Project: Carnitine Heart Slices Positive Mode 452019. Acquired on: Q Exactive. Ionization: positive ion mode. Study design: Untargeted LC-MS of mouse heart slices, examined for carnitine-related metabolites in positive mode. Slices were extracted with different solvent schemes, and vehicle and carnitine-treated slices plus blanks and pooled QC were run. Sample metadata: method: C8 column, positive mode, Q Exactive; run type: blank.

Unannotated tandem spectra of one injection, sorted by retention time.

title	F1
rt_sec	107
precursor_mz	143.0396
55.9352|502,
56.9430|7592,
60.9872|646,
72.9377|5483,
74.9534|624,
78.9976|489,
80.9456|919,
82.9425|991,
84.9601|3784,
90.9482|1833,
97.9690|868,
98.0605|780,
104.0091|583,
113.9639|9999,
116.9651|729,
117.9665|492,
118.9432|593,
118.9622|1256,
120.0237|1618,
122.0194|4602,
130.9665|581,
131.9743|1031

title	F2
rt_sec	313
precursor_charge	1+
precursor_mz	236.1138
55.0550|4135,
56.0503|7119,
57.0706|6618,
67.0548|4486,
79.0549|4434,
81.0704|8413,
91.0547|4093,
93.0702|5214,
95.0610|4505,
95.0860|6475,
107.0856|4317,
109.0766|6166,
109.1015|4450,
110.0716|6859,
111.0916|4769,
112.0872|5078,
122.0715|9999,
124.0871|9966,
136.0867|6036,
148.0865|6153,
149.0820|4492,
190.1088|5828

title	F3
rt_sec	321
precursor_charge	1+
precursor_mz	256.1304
55.0550|4613,
56.0501|3067,
57.0707|7523,
67.0548|4392,
69.0705|6749,
71.0861|3747,
81.0452|4343,
81.0705|6005,
83.0862|3723,
88.0760|3165,
95.0860|6110,
109.1011|3139,
110.0715|3206,
122.0713|4345,
134.0713|3712,
136.0871|3604,
148.0863|3311,
173.0820|5706,
175.0974|4328,
214.1084|5433,
239.1582|3767,
256.1314|9999

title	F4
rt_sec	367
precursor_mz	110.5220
77.0017|401,
77.9993|5131,
86.0069|657,
87.0045|9999,
88.0046|2191,
89.0024|782,
97.0097|482

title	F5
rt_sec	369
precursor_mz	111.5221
77.9993|4816,
78.9993|578,
87.0045|9999,
88.0046|2607,
89.0023|830,
96.0097|567,
97.0098|536

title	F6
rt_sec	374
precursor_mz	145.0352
60.9872|1046,
62.9297|4130,
64.9279|1036,
78.9974|535,
84.9602|1492,
98.0604|432,
103.9559|1959,
104.0089|1045,
105.9542|589,
121.9663|9999,
122.0194|8954,
123.9645|2934,
124.0150|438,
145.0351|875

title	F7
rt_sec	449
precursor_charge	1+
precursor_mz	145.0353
60.9871|1139,
72.0813|439,
78.9974|503,
84.9601|4189,
98.0604|455,
98.9868|436,
99.0442|466,
104.0090|950,
116.9721|464,
118.0654|573,
118.9674|402,
120.0238|620,
121.9663|858,
122.0193|9999,
124.0154|835
